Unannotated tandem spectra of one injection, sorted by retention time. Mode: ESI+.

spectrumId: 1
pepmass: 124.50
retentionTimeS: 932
mz: [55.055, 58.066, 59.050, 59.074, 65.039, 72.082, 73.066, 107.071, 108.083, 114.095, 118.087, 119.089, 121.032, 122.096]
intensity: [10.0, 55.8, 31.1, 18.5, 16.3, 14.4, 35.1, 11.3, 14.6, 11.7, 100.0, 10.7, 11.8, 10.1]

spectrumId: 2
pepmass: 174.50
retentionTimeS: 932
mz: [73.065, 105.071, 107.051, 121.030, 135.046, 135.103, 149.024, 157.096, 158.100, 158.156, 163.039, 163.128, 170.100, 172.114]
intensity: [35.8, 22.9, 26.6, 24.7, 62.2, 22.7, 95.9, 23.9, 24.6, 100.0, 24.8, 22.0, 26.8, 30.2]

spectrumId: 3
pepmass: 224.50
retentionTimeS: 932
mz: [73.066, 91.055, 93.070, 149.024, 159.068, 165.056, 177.129, 205.159, 207.165, 214.094, 214.254, 215.257, 217.107, 220.180]
intensity: [11.6, 17.6, 15.4, 85.1, 21.3, 26.0, 12.8, 59.2, 13.8, 21.3, 100.0, 15.9, 14.1, 31.5]

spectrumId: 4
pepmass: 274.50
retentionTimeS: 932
mz: [57.070, 144.174, 149.023, 150.027, 201.045, 205.086, 256.299, 257.303, 270.276]
intensity: [4.5, 3.1, 100.0, 14.5, 3.9, 9.5, 50.4, 13.5, 5.5]

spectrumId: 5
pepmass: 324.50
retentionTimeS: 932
mz: [59.050, 98.985, 112.895, 115.113, 173.154, 199.169, 307.250, 308.249, 309.146, 312.327, 313.328, 314.341, 315.344, 317.120]
intensity: [38.5, 14.2, 16.2, 11.5, 27.3, 14.5, 100.0, 26.4, 11.4, 74.9, 20.2, 43.4, 9.8, 13.4]

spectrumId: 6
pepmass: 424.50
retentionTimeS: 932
mz: [59.061, 112.896, 149.022, 171.137, 257.071, 376.260, 377.264, 409.282, 410.279, 414.217, 415.220, 416.214, 421.320, 422.319]
intensity: [8.6, 8.4, 6.5, 7.4, 29.1, 29.9, 10.8, 16.8, 9.3, 100.0, 30.2, 16.7, 14.5, 7.9]

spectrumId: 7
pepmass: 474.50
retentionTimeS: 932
mz: [112.895, 147.065, 221.085, 295.103, 341.017, 342.020, 369.123, 429.089, 430.087, 445.118, 446.115, 459.170, 462.340, 467.136]
intensity: [20.1, 20.5, 21.1, 21.7, 81.6, 22.2, 22.5, 56.0, 21.5, 100.0, 52.1, 27.5, 23.8, 41.4]

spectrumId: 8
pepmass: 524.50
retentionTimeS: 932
mz: [147.065, 221.084, 281.052, 282.054, 283.050, 341.014, 415.033, 503.107, 504.114, 506.109, 509.306, 519.142, 520.146, 521.144]
intensity: [22.0, 16.7, 100.0, 24.5, 23.5, 12.3, 24.6, 33.3, 18.8, 16.8, 12.5, 20.2, 12.3, 13.0]

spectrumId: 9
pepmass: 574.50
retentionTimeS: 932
mz: [214.251, 260.760, 262.760, 338.681, 535.195, 551.214, 560.456, 562.310, 562.353, 563.338, 564.356, 565.371, 566.177, 569.291]
intensity: [90.6, 56.9, 100.0, 53.0, 55.3, 79.5, 62.5, 71.7, 53.3, 62.5, 74.4, 59.4, 53.5, 66.2]

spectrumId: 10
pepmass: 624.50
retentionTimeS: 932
mz: [221.085, 281.055, 355.074, 356.074, 357.070, 599.434, 606.381, 610.189, 611.190, 612.189, 613.176, 614.187, 615.286, 616.459]
intensity: [17.4, 10.8, 52.2, 12.6, 16.3, 6.0, 6.2, 100.0, 67.0, 53.7, 15.0, 10.2, 7.5, 20.2]

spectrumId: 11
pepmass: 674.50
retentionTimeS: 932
mz: [281.053, 341.021, 355.071, 429.087, 546.516, 652.318, 652.386, 653.357, 655.388, 657.284, 657.348, 661.319, 663.420, 671.348]
intensity: [22.7, 43.4, 21.2, 100.0, 24.2, 44.9, 35.6, 55.0, 23.0, 25.3, 25.3, 39.3, 24.3, 43.0]

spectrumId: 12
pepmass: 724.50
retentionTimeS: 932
mz: [112.895, 260.763, 336.692, 345.204, 414.219, 662.523, 701.272, 701.387, 705.528, 709.408, 713.420, 715.384, 718.533, 721.343]
intensity: [31.6, 36.8, 43.3, 42.3, 37.2, 31.1, 32.0, 54.2, 48.4, 62.6, 38.6, 100.0, 42.8, 28.4]

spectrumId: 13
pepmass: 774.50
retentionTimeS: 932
mz: [336.689, 398.236, 414.216, 415.221, 416.217, 729.305, 730.312, 758.213, 759.222, 760.217, 764.343, 765.342, 766.365, 769.295]
intensity: [12.0, 19.7, 77.8, 17.2, 12.5, 45.4, 21.0, 48.1, 28.2, 31.7, 100.0, 15.9, 12.5, 17.1]

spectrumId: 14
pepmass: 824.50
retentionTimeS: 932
mz: [340.676, 434.305, 472.574, 626.616, 672.356, 805.523, 806.367, 806.558, 809.943, 810.487, 811.422, 815.444, 816.386, 819.411]
intensity: [37.1, 36.6, 41.0, 43.8, 49.0, 71.5, 100.0, 50.0, 49.8, 46.4, 53.9, 50.0, 43.0, 35.8]

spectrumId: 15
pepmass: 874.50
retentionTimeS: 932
mz: [544.517, 558.491, 560.490, 632.410, 666.489, 668.477, 673.434, 710.371, 731.365, 853.379, 854.473, 856.472, 859.198, 866.549]
intensity: [54.2, 64.2, 98.2, 61.8, 100.0, 96.9, 70.6, 62.0, 55.6, 52.5, 60.1, 60.2, 52.7, 83.2]

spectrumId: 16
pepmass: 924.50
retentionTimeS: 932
mz: [632.435, 636.427, 694.375, 696.375, 706.355, 708.350, 710.351, 764.327, 766.305, 770.327, 902.357, 906.308, 922.003, 922.993]
intensity: [48.8, 54.9, 49.3, 51.1, 68.4, 65.7, 64.3, 37.1, 38.9, 44.1, 31.5, 37.0, 100.0, 54.9]

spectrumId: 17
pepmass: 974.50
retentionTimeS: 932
mz: [692.380, 696.375, 708.340, 712.368, 856.221, 858.212, 860.211, 902.198, 916.169, 922.136, 932.128, 936.138, 952.498, 965.657]
intensity: [100.0, 60.8, 89.7, 95.5, 76.7, 67.8, 80.5, 69.5, 86.5, 67.3, 83.8, 77.2, 61.7, 97.7]

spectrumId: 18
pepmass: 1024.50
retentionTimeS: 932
mz: [338.675, 706.349, 710.357, 860.230, 898.204, 936.122, 958.189, 1004.644, 1007.486, 1010.069, 1012.048, 1013.771, 1014.070, 1018.097]
intensity: [27.3, 33.0, 100.0, 41.4, 37.4, 38.1, 40.8, 55.3, 31.4, 63.3, 39.5, 47.2, 74.0, 26.3]

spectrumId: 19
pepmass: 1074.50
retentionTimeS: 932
mz: [112.896, 114.892, 416.222, 690.360, 702.330, 784.294, 803.797, 842.224, 918.173, 988.096, 1052.820, 1056.466, 1058.482, 1071.325]
intensity: [35.9, 46.1, 46.9, 40.0, 56.5, 38.7, 34.6, 40.1, 46.2, 58.0, 39.6, 79.2, 49.6, 100.0]

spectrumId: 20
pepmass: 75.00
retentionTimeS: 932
mz: [51.022, 53.002, 53.038, 58.029, 58.065, 59.050, 60.043, 60.080, 61.029, 69.046, 70.066, 72.046, 72.081]
intensity: [3.7, 14.3, 6.4, 3.1, 5.7, 100.0, 4.8, 3.2, 10.5, 35.5, 17.0, 3.1, 7.0]

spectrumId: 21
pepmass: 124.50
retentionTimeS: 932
mz: [58.066, 59.050, 59.073, 65.040, 67.053, 69.068, 72.082, 73.065, 79.054, 81.070, 107.077, 118.088, 121.031, 122.098]
intensity: [59.5, 24.2, 19.7, 21.3, 10.0, 8.2, 9.1, 26.1, 9.2, 10.3, 8.1, 100.0, 11.7, 11.7]

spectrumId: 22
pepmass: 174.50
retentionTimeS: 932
mz: [73.065, 107.051, 117.060, 135.046, 135.099, 149.024, 150.027, 158.097, 158.155, 161.100, 163.040, 163.125, 164.115, 170.100]
intensity: [27.1, 17.6, 17.2, 60.0, 32.8, 92.8, 25.6, 27.5, 100.0, 31.4, 26.2, 25.8, 18.4, 21.2]

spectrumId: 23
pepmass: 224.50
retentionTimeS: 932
mz: [77.038, 133.098, 141.001, 149.023, 159.066, 165.057, 177.056, 205.159, 214.254, 215.258, 217.107, 219.182, 220.182, 222.112]
intensity: [13.2, 15.7, 15.7, 79.6, 37.0, 22.3, 17.9, 72.7, 100.0, 13.4, 18.0, 12.8, 22.1, 13.3]

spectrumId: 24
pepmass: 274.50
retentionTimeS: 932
mz: [57.069, 112.896, 144.173, 149.022, 150.026, 201.047, 205.086, 256.299, 257.303, 270.281]
intensity: [4.4, 4.3, 4.1, 100.0, 9.8, 4.4, 6.8, 56.7, 12.4, 3.4]

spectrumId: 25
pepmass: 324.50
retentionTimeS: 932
mz: [59.050, 98.984, 115.113, 117.094, 173.155, 174.991, 307.251, 308.252, 312.327, 313.323, 314.177, 314.339, 315.344, 317.117]
intensity: [33.8, 10.8, 8.1, 9.1, 30.5, 9.9, 100.0, 15.8, 47.0, 13.0, 7.6, 28.8, 7.9, 17.2]

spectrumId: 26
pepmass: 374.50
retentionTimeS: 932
mz: [57.070, 149.024, 167.036, 209.127, 267.000, 268.265, 292.204, 293.193, 302.185, 303.189, 355.073, 356.072, 371.101, 371.327]
intensity: [12.9, 100.0, 23.7, 12.9, 25.0, 54.9, 16.1, 31.9, 40.3, 12.7, 38.3, 15.7, 21.1, 16.7]

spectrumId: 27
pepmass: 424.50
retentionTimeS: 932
mz: [112.897, 147.080, 149.023, 257.073, 258.074, 293.195, 343.193, 376.259, 409.182, 409.283, 414.217, 415.221, 416.212, 421.311]
intensity: [7.2, 7.8, 8.7, 41.8, 7.6, 7.0, 6.1, 33.5, 6.1, 15.3, 100.0, 25.4, 15.9, 22.7]

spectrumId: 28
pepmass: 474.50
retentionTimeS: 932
mz: [221.085, 341.017, 342.018, 343.016, 369.121, 429.090, 429.181, 430.088, 445.122, 446.122, 447.116, 451.165, 462.152, 467.139]
intensity: [29.4, 100.0, 39.7, 23.5, 20.1, 49.3, 25.8, 30.0, 86.3, 32.0, 31.5, 23.6, 18.7, 66.7]

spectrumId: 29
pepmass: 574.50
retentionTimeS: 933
mz: [112.897, 114.891, 214.255, 260.760, 262.760, 533.322, 551.320, 552.225, 552.321, 553.379, 562.454, 569.270, 570.353, 572.485]
intensity: [100.0, 76.4, 76.0, 70.7, 99.8, 74.4, 68.0, 79.9, 64.8, 60.9, 91.7, 73.0, 69.2, 92.4]

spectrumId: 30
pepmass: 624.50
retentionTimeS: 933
mz: [221.085, 267.000, 281.056, 338.694, 355.073, 356.067, 357.067, 605.382, 610.183, 611.187, 612.183, 613.190, 614.188, 616.470]
intensity: [15.3, 11.8, 15.5, 7.6, 62.9, 21.9, 13.9, 7.3, 100.0, 64.8, 49.9, 17.9, 7.9, 10.9]

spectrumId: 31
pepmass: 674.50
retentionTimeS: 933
mz: [221.084, 295.107, 341.021, 355.070, 429.086, 430.092, 431.085, 652.312, 653.336, 654.208, 657.336, 661.400, 662.486, 667.434]
intensity: [52.3, 36.8, 58.3, 50.5, 100.0, 40.3, 45.9, 56.4, 51.4, 40.8, 42.8, 41.1, 39.4, 48.3]

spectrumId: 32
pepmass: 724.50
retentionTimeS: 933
mz: [334.696, 338.697, 414.218, 415.212, 703.359, 708.422, 712.348, 713.358, 713.832, 716.315, 717.336, 717.482, 720.481, 721.298]
intensity: [66.1, 51.4, 100.0, 52.1, 64.7, 61.7, 61.8, 80.5, 49.5, 55.8, 68.3, 87.4, 50.0, 56.0]

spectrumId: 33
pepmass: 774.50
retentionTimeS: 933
mz: [414.219, 415.218, 729.316, 730.327, 758.221, 759.231, 760.214, 764.347, 765.351, 768.469, 769.301, 769.469, 771.412, 772.311]
intensity: [81.5, 15.4, 57.4, 20.9, 54.2, 34.7, 21.4, 100.0, 35.3, 15.6, 15.0, 13.8, 14.0, 14.5]

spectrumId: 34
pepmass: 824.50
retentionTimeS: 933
mz: [336.708, 355.070, 434.301, 442.698, 552.715, 677.632, 732.637, 808.307, 812.539, 813.500, 814.523, 819.379, 821.392, 822.531]
intensity: [59.3, 41.7, 42.6, 43.3, 51.9, 57.5, 59.8, 87.9, 91.6, 66.7, 100.0, 66.8, 46.5, 41.9]

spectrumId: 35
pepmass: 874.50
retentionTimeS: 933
mz: [486.554, 544.516, 548.504, 558.479, 564.492, 594.555, 632.422, 645.577, 668.496, 807.461, 839.488, 850.580, 852.228, 857.568]
intensity: [74.6, 67.5, 59.5, 54.1, 57.4, 56.2, 54.3, 55.3, 100.0, 61.4, 55.8, 91.0, 66.8, 63.2]

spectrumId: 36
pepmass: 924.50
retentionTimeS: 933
mz: [634.414, 638.407, 690.385, 692.380, 694.371, 696.372, 706.350, 710.335, 712.329, 766.317, 768.302, 784.297, 786.283, 922.018]
intensity: [25.4, 44.7, 28.8, 49.0, 44.3, 29.0, 28.0, 32.5, 37.2, 29.3, 29.3, 27.2, 30.8, 100.0]

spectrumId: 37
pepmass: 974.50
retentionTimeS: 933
mz: [692.369, 694.390, 708.342, 766.332, 846.245, 856.216, 858.198, 860.217, 887.196, 920.185, 932.142, 957.488, 959.657, 971.177]
intensity: [55.0, 55.3, 75.6, 60.1, 100.0, 58.9, 58.7, 66.6, 67.4, 86.1, 71.1, 62.3, 56.7, 65.3]

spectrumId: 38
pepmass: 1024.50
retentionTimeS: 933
mz: [112.894, 262.754, 564.505, 706.359, 710.363, 712.355, 716.345, 972.138, 992.102, 1004.078, 1006.077, 1008.094, 1010.093, 1012.078]
intensity: [35.5, 27.7, 40.5, 35.4, 53.1, 30.3, 38.4, 29.7, 47.8, 54.2, 54.4, 60.6, 100.0, 75.7]

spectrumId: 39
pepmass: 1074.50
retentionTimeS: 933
mz: [844.261, 898.179, 918.178, 988.117, 990.145, 1009.171, 1051.070, 1053.375, 1056.529, 1059.116, 1062.741, 1068.748, 1071.553, 1072.062]
intensity: [31.9, 46.0, 39.9, 45.1, 38.1, 27.9, 35.6, 43.1, 46.6, 100.0, 28.6, 43.4, 28.7, 54.3]

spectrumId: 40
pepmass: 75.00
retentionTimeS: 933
mz: [51.023, 53.004, 53.037, 55.054, 56.049, 59.050, 60.051, 60.081, 61.030, 69.046, 70.046, 70.064, 72.044, 73.065]
intensity: [4.0, 13.8, 9.3, 12.4, 4.2, 100.0, 9.5, 12.1, 6.1, 29.9, 4.6, 5.6, 5.7, 4.7]

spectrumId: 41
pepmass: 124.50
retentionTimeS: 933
mz: [58.066, 59.051, 59.073, 65.040, 72.082, 73.066, 77.039, 79.056, 91.056, 93.054, 118.088, 121.029, 121.085, 122.096]
intensity: [69.0, 24.1, 27.1, 18.3, 14.1, 22.2, 10.5, 16.2, 17.2, 9.6, 100.0, 20.3, 9.6, 9.9]

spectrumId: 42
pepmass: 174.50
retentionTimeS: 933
mz: [73.064, 91.054, 105.069, 131.080, 133.062, 135.044, 135.101, 149.022, 156.080, 158.096, 158.153, 163.040, 163.123, 170.097]
intensity: [34.7, 16.8, 25.5, 18.0, 22.5, 48.3, 30.0, 78.7, 21.0, 23.8, 100.0, 22.0, 23.9, 17.6]

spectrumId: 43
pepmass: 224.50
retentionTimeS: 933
mz: [91.054, 93.068, 129.069, 149.023, 159.063, 165.054, 177.053, 205.158, 206.160, 207.160, 214.253, 215.255, 217.105, 220.183]
intensity: [19.2, 23.5, 15.2, 100.0, 28.5, 20.5, 18.5, 44.3, 15.9, 14.8, 95.6, 21.9, 29.6, 16.4]

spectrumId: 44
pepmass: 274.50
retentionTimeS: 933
mz: [57.069, 144.175, 149.023, 150.026, 201.046, 205.086, 256.301, 257.303, 270.282]
intensity: [3.6, 4.9, 100.0, 15.1, 4.0, 8.1, 52.4, 12.1, 3.3]

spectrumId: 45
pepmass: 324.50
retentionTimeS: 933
mz: [59.050, 98.985, 112.895, 115.112, 173.155, 307.250, 308.257, 312.328, 313.330, 314.344, 315.343, 317.118, 319.183, 321.133]
intensity: [32.3, 7.9, 12.5, 11.7, 31.6, 100.0, 20.8, 47.5, 10.8, 35.9, 10.4, 15.1, 7.1, 7.6]

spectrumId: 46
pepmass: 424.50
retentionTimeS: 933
mz: [149.024, 193.101, 257.073, 258.076, 376.259, 377.263, 379.221, 409.279, 410.289, 414.218, 415.220, 416.212, 420.293, 421.318]
intensity: [7.6, 10.1, 54.7, 10.0, 38.4, 10.2, 7.7, 18.0, 9.0, 100.0, 42.7, 17.9, 8.1, 18.5]

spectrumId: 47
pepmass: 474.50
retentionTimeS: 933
mz: [221.085, 341.016, 342.016, 343.016, 429.088, 429.184, 431.088, 445.118, 446.119, 447.126, 462.149, 465.369, 467.136, 468.141]
intensity: [31.9, 86.4, 34.1, 30.8, 65.9, 31.1, 25.8, 100.0, 48.9, 28.1, 29.9, 25.7, 83.8, 31.8]

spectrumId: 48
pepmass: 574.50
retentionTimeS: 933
mz: [112.895, 114.894, 133.087, 223.080, 262.759, 336.694, 372.662, 554.274, 560.322, 562.355, 562.495, 565.312, 569.303, 570.326]
intensity: [100.0, 86.9, 48.6, 54.8, 55.2, 50.6, 45.4, 46.1, 43.2, 43.5, 55.6, 49.5, 43.5, 49.8]

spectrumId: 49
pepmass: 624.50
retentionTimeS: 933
mz: [221.084, 266.999, 281.049, 355.072, 356.067, 357.069, 415.038, 606.355, 608.380, 610.183, 611.179, 612.179, 613.179, 616.466]
intensity: [21.0, 7.2, 12.5, 62.9, 23.3, 16.6, 8.2, 7.2, 11.5, 100.0, 83.0, 54.3, 26.6, 20.3]

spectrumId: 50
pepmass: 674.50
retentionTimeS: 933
mz: [112.892, 221.084, 295.105, 341.015, 342.020, 355.070, 356.076, 357.072, 429.083, 430.083, 651.346, 657.321, 658.359, 669.314]
intensity: [23.8, 26.4, 28.6, 56.2, 26.5, 28.1, 28.2, 23.8, 100.0, 45.3, 26.2, 24.9, 43.9, 65.0]

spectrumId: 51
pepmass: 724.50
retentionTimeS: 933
mz: [262.758, 336.693, 345.205, 558.495, 560.477, 701.376, 706.489, 707.122, 707.433, 708.433, 715.325, 716.406, 718.364, 721.373]
intensity: [61.1, 64.6, 95.9, 74.1, 62.5, 73.1, 83.4, 59.7, 59.8, 60.0, 100.0, 60.5, 70.7, 87.0]

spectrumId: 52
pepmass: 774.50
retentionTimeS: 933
mz: [281.054, 376.262, 414.216, 415.224, 729.318, 730.313, 758.216, 759.227, 760.208, 760.265, 764.349, 765.357, 769.304, 771.465]
intensity: [25.1, 32.5, 100.0, 23.0, 68.5, 27.7, 44.3, 67.9, 28.3, 16.9, 86.7, 47.3, 23.6, 17.0]

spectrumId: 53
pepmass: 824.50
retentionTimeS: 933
mz: [112.894, 221.090, 355.072, 356.073, 444.686, 603.715, 626.631, 628.649, 631.595, 708.347, 801.365, 806.386, 812.276, 816.447]
intensity: [54.9, 46.9, 100.0, 45.9, 45.4, 41.9, 75.4, 43.0, 75.7, 57.2, 80.5, 80.8, 61.3, 52.9]

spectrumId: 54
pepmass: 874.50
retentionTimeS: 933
mz: [484.551, 486.556, 544.513, 560.488, 564.479, 602.457, 614.463, 616.450, 618.435, 624.450, 634.407, 697.567, 857.304, 858.306]
intensity: [57.7, 36.2, 100.0, 50.5, 42.8, 32.0, 55.0, 57.0, 55.2, 32.6, 74.4, 34.4, 42.9, 43.2]

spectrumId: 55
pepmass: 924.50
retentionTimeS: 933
mz: [634.405, 690.367, 692.368, 694.372, 696.367, 706.353, 712.336, 784.263, 786.249, 816.340, 905.430, 906.252, 908.397, 922.014]
intensity: [57.4, 50.0, 65.6, 57.9, 52.1, 71.9, 76.3, 44.9, 51.4, 45.7, 56.8, 41.7, 59.6, 100.0]

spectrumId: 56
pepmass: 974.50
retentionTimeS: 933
mz: [620.446, 692.369, 708.340, 714.353, 838.234, 844.225, 846.227, 862.223, 864.182, 914.159, 922.182, 952.471, 964.236, 966.478]
intensity: [66.7, 78.9, 56.8, 80.1, 56.0, 74.9, 75.0, 78.6, 62.6, 58.1, 77.6, 52.6, 100.0, 53.0]

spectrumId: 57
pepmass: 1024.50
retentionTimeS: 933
mz: [636.418, 706.354, 708.357, 710.351, 712.357, 718.396, 936.166, 1006.103, 1006.751, 1008.423, 1010.113, 1011.513, 1012.127, 1017.123]
intensity: [60.4, 74.6, 100.0, 91.7, 86.0, 55.5, 57.0, 62.8, 59.6, 72.3, 52.8, 72.5, 63.1, 72.9]

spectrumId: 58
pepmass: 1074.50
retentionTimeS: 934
mz: [703.331, 992.089, 1053.558, 1054.589, 1055.471, 1058.345, 1061.044, 1061.481, 1062.622, 1063.555, 1064.535, 1070.512, 1071.671, 1072.719]
intensity: [54.2, 53.2, 76.8, 99.3, 54.9, 66.0, 66.1, 55.1, 55.1, 100.0, 50.0, 50.1, 44.3, 44.3]

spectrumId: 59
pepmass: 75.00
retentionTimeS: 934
mz: [51.025, 53.003, 56.051, 58.043, 58.068, 59.050, 60.047, 60.081, 61.030, 65.039, 69.045, 70.066, 72.082]
intensity: [7.2, 13.0, 6.2, 5.2, 8.6, 100.0, 8.0, 18.6, 4.8, 3.6, 35.3, 18.8, 7.1]

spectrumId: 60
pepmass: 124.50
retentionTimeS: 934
mz: [55.054, 58.065, 59.049, 59.072, 65.038, 72.079, 73.064, 91.053, 93.052, 114.090, 118.086, 121.030, 121.086, 122.094]
intensity: [10.1, 54.4, 25.0, 21.9, 19.3, 10.3, 24.2, 11.7, 9.0, 10.0, 100.0, 15.0, 9.7, 10.9]

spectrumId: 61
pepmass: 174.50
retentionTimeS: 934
mz: [73.064, 105.067, 117.060, 121.097, 135.044, 135.102, 149.022, 149.115, 151.111, 158.096, 158.154, 163.039, 163.121, 171.152]
intensity: [29.1, 24.7, 18.5, 20.0, 51.6, 21.6, 100.0, 18.4, 23.2, 29.8, 88.4, 25.1, 20.0, 19.6]

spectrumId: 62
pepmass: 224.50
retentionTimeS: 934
mz: [77.039, 93.068, 129.071, 131.084, 145.101, 149.024, 159.065, 165.058, 177.055, 195.124, 205.159, 214.254, 220.184, 222.115]
intensity: [17.9, 20.3, 20.3, 18.7, 18.7, 82.9, 37.0, 27.4, 19.6, 18.3, 87.8, 100.0, 28.1, 22.0]

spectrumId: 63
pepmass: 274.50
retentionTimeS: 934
mz: [57.071, 121.029, 144.175, 149.025, 150.028, 201.047, 205.088, 256.301, 257.305, 270.280]
intensity: [4.3, 4.4, 4.2, 100.0, 12.5, 3.2, 7.6, 54.5, 14.3, 3.7]

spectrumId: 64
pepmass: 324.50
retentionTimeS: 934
mz: [57.070, 59.050, 98.985, 112.896, 115.113, 173.155, 175.135, 307.251, 308.256, 312.327, 313.330, 314.340, 317.116, 321.137]
intensity: [7.3, 35.1, 8.7, 14.2, 14.0, 38.3, 6.0, 100.0, 19.9, 52.1, 10.9, 25.2, 12.5, 8.4]

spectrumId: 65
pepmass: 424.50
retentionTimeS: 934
mz: [112.895, 149.025, 193.101, 221.083, 257.071, 376.259, 377.262, 405.263, 409.279, 410.294, 414.214, 415.222, 416.220, 421.314]
intensity: [10.2, 10.0, 8.6, 11.0, 77.3, 32.5, 9.1, 7.5, 17.1, 7.5, 100.0, 27.1, 16.3, 14.6]

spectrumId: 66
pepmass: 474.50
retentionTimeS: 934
mz: [147.067, 341.019, 342.019, 369.123, 429.088, 429.178, 430.091, 431.083, 445.123, 446.124, 447.121, 462.149, 467.135, 468.145]
intensity: [25.7, 92.7, 24.7, 19.6, 67.4, 29.7, 25.4, 25.9, 84.5, 29.9, 37.4, 20.5, 100.0, 22.9]

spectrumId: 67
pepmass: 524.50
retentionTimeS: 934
mz: [147.067, 221.088, 281.052, 282.050, 283.051, 299.063, 341.020, 415.043, 503.109, 503.302, 504.111, 519.138, 520.144, 521.135]
intensity: [16.7, 16.4, 100.0, 28.0, 16.2, 13.1, 14.3, 12.6, 47.1, 12.1, 24.3, 28.9, 14.5, 21.2]

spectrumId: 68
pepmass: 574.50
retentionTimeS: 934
mz: [112.896, 221.086, 336.693, 338.682, 370.128, 551.320, 552.292, 553.245, 553.308, 555.316, 556.253, 562.346, 566.477, 571.381]
intensity: [92.2, 63.2, 88.0, 68.1, 71.0, 86.5, 86.0, 73.1, 59.9, 100.0, 63.3, 93.9, 70.9, 74.0]

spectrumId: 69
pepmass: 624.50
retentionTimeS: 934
mz: [221.082, 281.053, 355.070, 356.073, 357.068, 606.343, 610.184, 611.185, 612.180, 613.187, 614.181, 616.460, 617.321, 621.397]
intensity: [11.8, 8.1, 40.9, 13.3, 12.0, 11.7, 100.0, 52.3, 51.0, 15.9, 12.3, 20.4, 6.7, 9.3]

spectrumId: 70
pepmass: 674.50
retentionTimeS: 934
mz: [221.090, 281.059, 338.681, 341.021, 342.020, 355.071, 429.093, 430.092, 431.088, 652.309, 657.301, 664.428, 669.196, 672.438]
intensity: [42.4, 26.4, 29.2, 83.3, 39.8, 52.9, 100.0, 29.1, 40.9, 64.9, 26.8, 40.4, 27.0, 34.0]

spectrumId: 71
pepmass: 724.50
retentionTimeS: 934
mz: [701.362, 703.319, 706.231, 706.375, 707.324, 707.430, 708.342, 708.444, 709.084, 709.478, 710.436, 711.387, 714.318, 719.458]
intensity: [47.8, 85.7, 61.5, 75.3, 47.9, 69.2, 100.0, 55.1, 61.6, 69.0, 54.8, 61.7, 93.2, 87.1]

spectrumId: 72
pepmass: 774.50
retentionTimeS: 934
mz: [281.058, 414.216, 729.312, 730.305, 751.486, 758.218, 759.218, 760.221, 761.215, 762.210, 763.216, 764.344, 765.353, 769.296]
intensity: [20.0, 42.3, 56.8, 21.4, 13.9, 89.8, 56.4, 32.1, 12.5, 22.7, 12.5, 100.0, 69.9, 14.1]

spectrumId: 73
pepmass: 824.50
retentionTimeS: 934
mz: [112.896, 334.695, 355.063, 468.572, 520.523, 544.505, 802.357, 805.386, 805.490, 806.484, 811.423, 811.592, 813.500, 815.322]
intensity: [82.5, 49.6, 53.7, 100.0, 49.5, 56.6, 91.6, 53.9, 61.2, 84.2, 92.1, 53.7, 61.5, 53.9]

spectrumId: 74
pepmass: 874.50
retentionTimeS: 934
mz: [616.444, 620.458, 668.517, 676.400, 677.416, 685.479, 690.374, 710.351, 712.345, 798.317, 853.449, 857.399, 865.436, 866.405]
intensity: [68.7, 53.4, 45.3, 49.4, 39.1, 59.0, 39.5, 40.4, 40.1, 42.5, 95.1, 100.0, 51.6, 44.2]

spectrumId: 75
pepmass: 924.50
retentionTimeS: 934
mz: [694.370, 706.346, 712.351, 766.318, 768.301, 784.278, 842.241, 900.496, 901.522, 907.264, 909.242, 910.251, 913.473, 922.010]
intensity: [64.0, 64.7, 69.0, 58.4, 87.1, 52.5, 59.3, 63.6, 70.6, 68.4, 58.9, 61.4, 65.9, 100.0]

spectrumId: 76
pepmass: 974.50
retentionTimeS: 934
mz: [560.482, 618.479, 690.407, 692.387, 696.374, 710.344, 784.298, 860.216, 916.170, 918.156, 932.146, 960.144, 964.205, 970.544]
intensity: [96.1, 49.2, 49.0, 86.3, 51.8, 46.7, 61.4, 45.0, 92.8, 100.0, 57.1, 60.7, 74.4, 51.3]

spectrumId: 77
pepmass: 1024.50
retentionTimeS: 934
mz: [636.445, 710.348, 790.306, 931.367, 1002.175, 1004.057, 1004.630, 1006.091, 1008.054, 1010.074, 1012.135, 1013.639, 1016.120, 1024.493]
intensity: [28.7, 34.2, 28.0, 32.8, 43.0, 27.3, 56.9, 100.0, 38.6, 63.9, 61.7, 40.8, 31.8, 63.8]

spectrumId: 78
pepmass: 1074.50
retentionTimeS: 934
mz: [112.896, 960.139, 992.102, 996.087, 1006.097, 1008.117, 1010.077, 1040.534, 1051.677, 1054.058, 1054.599, 1055.315, 1067.037, 1070.253]
intensity: [56.2, 67.1, 79.6, 79.8, 68.8, 69.4, 52.1, 69.9, 100.0, 58.6, 88.7, 88.7, 59.0, 53.6]

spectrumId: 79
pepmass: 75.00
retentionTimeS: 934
mz: [53.000, 53.038, 55.053, 57.032, 58.027, 59.049, 60.050, 60.079, 61.027, 65.037, 69.044, 70.064, 72.044, 72.080]
intensity: [13.1, 9.4, 5.4, 4.3, 21.3, 100.0, 13.5, 13.9, 4.8, 3.6, 44.2, 11.3, 3.8, 10.9]

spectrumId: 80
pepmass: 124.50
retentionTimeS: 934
mz: [58.065, 59.048, 59.071, 65.037, 72.081, 73.064, 77.039, 79.053, 91.052, 108.079, 118.085, 119.091, 121.029, 122.095]
intensity: [70.4, 31.3, 20.8, 25.7, 17.5, 22.5, 13.2, 9.9, 11.1, 9.1, 100.0, 10.6, 25.0, 12.5]

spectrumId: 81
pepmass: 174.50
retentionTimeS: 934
mz: [73.065, 91.053, 105.069, 107.048, 115.056, 133.067, 135.044, 135.105, 149.023, 157.093, 158.155, 163.125, 165.086, 172.103]
intensity: [31.6, 18.9, 19.0, 26.0, 18.1, 22.9, 67.8, 36.4, 90.1, 18.9, 100.0, 22.6, 19.0, 18.2]

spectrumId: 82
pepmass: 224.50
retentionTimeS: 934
mz: [73.066, 77.040, 91.055, 93.070, 131.093, 149.026, 159.066, 165.056, 205.161, 207.163, 214.255, 215.259, 219.174, 220.185]
intensity: [22.5, 25.0, 24.9, 22.2, 24.6, 84.5, 36.3, 33.3, 65.1, 20.0, 100.0, 26.4, 19.1, 24.5]

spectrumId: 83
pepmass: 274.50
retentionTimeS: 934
mz: [57.069, 121.028, 144.173, 149.023, 150.025, 201.048, 205.088, 256.300, 257.302]
intensity: [3.5, 3.9, 4.7, 100.0, 16.2, 3.0, 6.5, 48.8, 11.9]

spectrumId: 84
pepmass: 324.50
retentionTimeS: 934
mz: [59.050, 98.984, 112.897, 115.112, 117.093, 173.155, 175.133, 307.249, 308.250, 309.252, 312.327, 313.332, 314.342, 317.112]
intensity: [37.8, 6.8, 10.3, 15.9, 8.1, 34.6, 7.8, 100.0, 19.7, 7.5, 39.3, 13.0, 28.3, 9.7]

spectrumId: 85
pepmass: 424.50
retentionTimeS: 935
mz: [112.896, 149.023, 193.101, 201.047, 257.073, 258.076, 275.083, 376.255, 409.284, 414.215, 415.223, 416.210, 417.224, 421.320]
intensity: [10.1, 12.3, 11.4, 11.0, 100.0, 17.3, 13.6, 40.8, 13.2, 97.1, 26.5, 16.4, 9.4, 21.3]

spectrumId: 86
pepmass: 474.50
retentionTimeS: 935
mz: [147.067, 341.018, 342.023, 369.123, 429.091, 429.186, 430.086, 445.120, 446.119, 447.123, 451.173, 459.177, 467.139, 468.136]
intensity: [27.2, 81.4, 26.8, 23.4, 49.8, 37.1, 26.6, 91.2, 45.8, 31.0, 20.3, 21.7, 100.0, 19.8]

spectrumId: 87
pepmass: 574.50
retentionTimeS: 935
mz: [112.894, 221.083, 222.089, 336.695, 551.230, 555.313, 557.375, 560.419, 561.305, 563.281, 564.358, 569.242, 569.385, 572.374]
intensity: [86.8, 73.5, 60.9, 65.5, 100.0, 63.7, 95.7, 60.5, 80.6, 52.4, 60.7, 73.1, 64.5, 64.6]

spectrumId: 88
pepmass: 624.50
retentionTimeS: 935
mz: [221.087, 267.000, 281.054, 355.070, 356.072, 357.067, 400.984, 610.183, 611.190, 612.177, 613.182, 614.326, 616.456, 617.483]
intensity: [19.3, 11.1, 19.2, 72.4, 20.9, 13.5, 13.5, 100.0, 58.8, 52.9, 17.3, 10.7, 15.6, 12.3]

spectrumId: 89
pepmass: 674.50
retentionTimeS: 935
mz: [112.897, 341.019, 355.074, 429.095, 430.091, 431.081, 432.091, 652.324, 653.323, 657.296, 658.329, 661.296, 668.313, 669.321]
intensity: [32.0, 59.0, 68.1, 100.0, 53.6, 51.2, 42.6, 50.8, 30.7, 36.9, 32.3, 33.8, 34.0, 30.9]

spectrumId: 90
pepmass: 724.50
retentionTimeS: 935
mz: [336.694, 345.207, 484.569, 636.417, 701.387, 703.338, 705.149, 707.464, 709.384, 711.395, 716.429, 717.307, 717.435, 718.389]
intensity: [46.7, 36.3, 37.2, 44.7, 44.9, 58.4, 49.2, 58.3, 72.1, 47.5, 100.0, 40.6, 36.1, 38.7]

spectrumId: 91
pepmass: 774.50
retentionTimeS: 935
mz: [281.051, 414.216, 503.097, 729.312, 730.322, 731.327, 758.228, 759.210, 760.213, 761.249, 763.429, 764.354, 765.349, 766.367]
intensity: [15.6, 25.2, 12.9, 58.5, 29.9, 12.5, 42.7, 23.2, 43.9, 15.9, 14.6, 100.0, 41.1, 20.2]

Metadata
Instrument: TripleTOF 5600+
Sample: method: SWATH positive mode; run type: blank
Dataset: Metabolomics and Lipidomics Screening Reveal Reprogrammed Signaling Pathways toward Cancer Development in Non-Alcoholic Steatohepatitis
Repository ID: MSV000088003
